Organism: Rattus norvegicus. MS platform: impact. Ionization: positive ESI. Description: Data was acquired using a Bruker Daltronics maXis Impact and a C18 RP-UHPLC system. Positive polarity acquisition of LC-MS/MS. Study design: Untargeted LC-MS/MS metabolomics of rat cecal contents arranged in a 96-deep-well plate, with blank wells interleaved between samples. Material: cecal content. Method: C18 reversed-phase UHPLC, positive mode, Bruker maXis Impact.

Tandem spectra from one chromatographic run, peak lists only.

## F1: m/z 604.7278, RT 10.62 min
99.077; 0.02
115.071; 0.02
117.087; 0.03
157.120; 0.02
175.127; 0.02
313.190; 0.03
373.235; 0.02
375.231; 0.02
380.242; 0.03
389.241; 0.03
402.249; 0.04
402.755; 0.03
408.258; 0.02
409.257; 0.03
430.754; 0.02
431.259; 0.02
433.265; 0.06
438.271; 0.04
447.281; 0.05
491.311; 0.03
505.313; 0.03
549.340; 0.02
563.368; 0.04
564.361; 0.02
601.507; 0.02
604.727; 1.00

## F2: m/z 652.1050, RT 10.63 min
99.077; 0.42
115.071; 0.36
117.088; 0.67
133.083; 0.31
157.116; 0.43
175.130; 0.59
233.170; 0.33
347.192; 0.33
387.225; 0.28
389.238; 0.66
405.233; 0.53
417.254; 0.31
433.268; 0.45
438.276; 0.40
438.776; 0.29
446.276; 0.41
446.775; 0.32
447.283; 1.00
463.280; 0.44
477.292; 0.41
491.304; 0.33
505.321; 0.92
521.314; 0.41
563.360; 0.58
579.354; 0.42
621.400; 0.63
637.399; 0.63
649.077; 0.50

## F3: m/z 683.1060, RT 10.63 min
87.041; 0.03
99.077; 0.03
117.088; 0.08
133.082; 0.03
157.118; 0.04
175.127; 0.07
190.898; 0.05
233.170; 0.03
374.217; 0.03
377.203; 0.04
389.243; 0.05
403.240; 0.03
409.257; 0.03
433.263; 0.04
435.240; 0.03
447.280; 0.07
461.273; 0.03
467.296; 0.03
490.297; 0.03
505.322; 0.04
551.325; 0.03
563.361; 0.06
621.402; 0.04
667.409; 0.03
679.440; 0.07
680.441; 0.03
681.426; 0.05
683.107; 1.00

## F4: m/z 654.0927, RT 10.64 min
81.027; 0.04
117.088; 0.07
157.118; 0.04
175.129; 0.05
186.121; 0.04
233.168; 0.04
347.195; 0.06
371.226; 0.04
380.234; 0.04
389.241; 0.07
405.235; 0.05
409.256; 0.04
417.250; 0.07
424.262; 0.04
438.780; 0.04
446.276; 0.08
447.284; 0.07
475.297; 0.04
489.298; 0.03
491.306; 0.04
505.317; 0.08
521.314; 0.05
563.360; 0.07
564.368; 0.03
579.352; 0.05
621.404; 0.07
622.403; 0.04
654.092; 1.00

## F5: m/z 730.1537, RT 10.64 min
89.058; 0.10
99.077; 0.11
117.088; 0.29
133.082; 0.11
157.118; 0.23
175.129; 0.20
233.170; 0.10
291.213; 0.08
374.217; 0.14
375.223; 0.11
447.277; 0.10
461.279; 0.10
475.293; 0.10
477.299; 0.09
505.322; 0.10
512.311; 0.09
519.314; 0.09
563.354; 0.10
651.410; 0.08
665.427; 0.08
723.464; 0.10
726.147; 0.24
726.480; 1.00
726.814; 0.71
727.134; 0.40
727.479; 0.18
727.806; 0.08
727.960; 0.08

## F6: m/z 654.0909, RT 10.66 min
115.072; 0.04
117.089; 0.04
133.082; 0.04
157.118; 0.03
175.127; 0.05
186.119; 0.03
233.168; 0.04
313.191; 0.04
359.213; 0.03
371.230; 0.03
380.236; 0.04
388.236; 0.06
389.239; 0.09
405.233; 0.04
409.255; 0.05
417.250; 0.04
438.278; 0.03
446.273; 0.05
447.280; 0.10
463.275; 0.03
467.298; 0.06
475.290; 0.05
504.309; 0.04
505.321; 0.06
563.361; 0.05
621.401; 0.06
651.408; 0.04
654.091; 1.00

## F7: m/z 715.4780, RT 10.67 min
87.042; 0.34
99.077; 0.61
115.072; 0.33
117.087; 1.00
133.082; 0.31
157.119; 0.22
175.128; 0.66
233.167; 0.41
389.241; 0.53
409.256; 0.25
424.259; 0.23
438.275; 0.27
439.270; 0.24
446.274; 0.29
447.282; 0.36
467.292; 0.24
496.318; 0.34
505.321; 0.43
525.333; 0.24
563.362; 0.37
621.392; 0.25
637.400; 0.24
679.437; 0.35
681.423; 0.20
712.122; 0.48
712.460; 0.57
712.794; 0.29
713.130; 0.20

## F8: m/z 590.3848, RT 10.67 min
117.087; 0.04
174.071; 0.02
175.128; 0.02
186.118; 0.03
203.088; 0.02
309.316; 0.02
310.302; 0.03
313.191; 0.02
327.330; 0.02
331.206; 0.02
380.242; 0.03
389.237; 0.04
409.251; 0.03
409.753; 0.02
438.276; 0.05
447.274; 0.04
448.281; 0.03
467.300; 0.04
468.294; 0.02
505.318; 0.04
563.360; 0.05
564.357; 0.02
587.403; 0.02
587.532; 0.69
588.361; 0.02
588.400; 0.02
588.535; 0.32
590.384; 1.00

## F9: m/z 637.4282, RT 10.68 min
87.042; 0.26
108.083; 0.32
117.087; 0.95
157.114; 0.34
175.127; 0.58
233.166; 0.29
331.198; 0.31
361.207; 0.52
389.239; 0.60
395.241; 0.36
409.256; 0.27
419.251; 0.59
424.261; 0.38
433.264; 0.27
447.280; 1.00
453.282; 0.43
467.295; 0.26
477.290; 0.37
505.319; 0.49
535.327; 0.43
563.363; 0.58
593.371; 0.41
621.404; 0.44
634.069; 0.31
634.160; 0.31
634.409; 0.54
634.894; 0.35
635.151; 0.31

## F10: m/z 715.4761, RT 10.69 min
87.042; 0.47
99.076; 0.65
108.083; 0.48
115.072; 0.48
117.087; 1.00
133.082; 0.39
157.118; 0.47
175.128; 0.76
233.171; 0.52
313.189; 0.42
380.237; 0.39
389.238; 0.43
409.254; 0.60
410.250; 0.31
424.262; 0.27
438.275; 0.83
447.284; 0.71
467.296; 0.28
468.297; 0.32
496.314; 0.39
505.317; 0.60
563.361; 0.54
621.397; 0.40
665.416; 0.29
679.444; 0.40
712.125; 0.47
712.457; 0.81
712.782; 0.42

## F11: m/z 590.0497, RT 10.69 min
81.027; 0.02
115.072; 0.03
117.088; 0.05
175.128; 0.03
186.117; 0.03
255.147; 0.03
310.300; 0.05
331.198; 0.03
351.218; 0.02
380.236; 0.02
389.240; 0.05
409.257; 0.03
438.272; 0.02
447.283; 0.07
503.307; 0.03
505.323; 0.07
506.319; 0.02
525.344; 0.02
563.359; 0.07
587.396; 0.02
587.446; 0.02
587.530; 0.90
588.468; 0.03
588.533; 0.47
590.049; 1.00

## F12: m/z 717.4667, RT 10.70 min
99.077; 0.11
115.071; 0.06
117.086; 0.19
157.116; 0.13
175.127; 0.15
186.117; 0.06
233.170; 0.12
380.236; 0.10
380.739; 0.06
389.239; 0.14
396.230; 0.05
409.258; 0.08
410.250; 0.05
438.276; 0.07
438.778; 0.05
447.279; 0.13
467.298; 0.09
496.315; 0.07
496.817; 0.07
505.319; 0.11
525.332; 0.05
554.360; 0.05
563.359; 0.12
621.399; 0.12
679.440; 0.09
714.451; 0.05
714.706; 0.05
717.462; 1.00
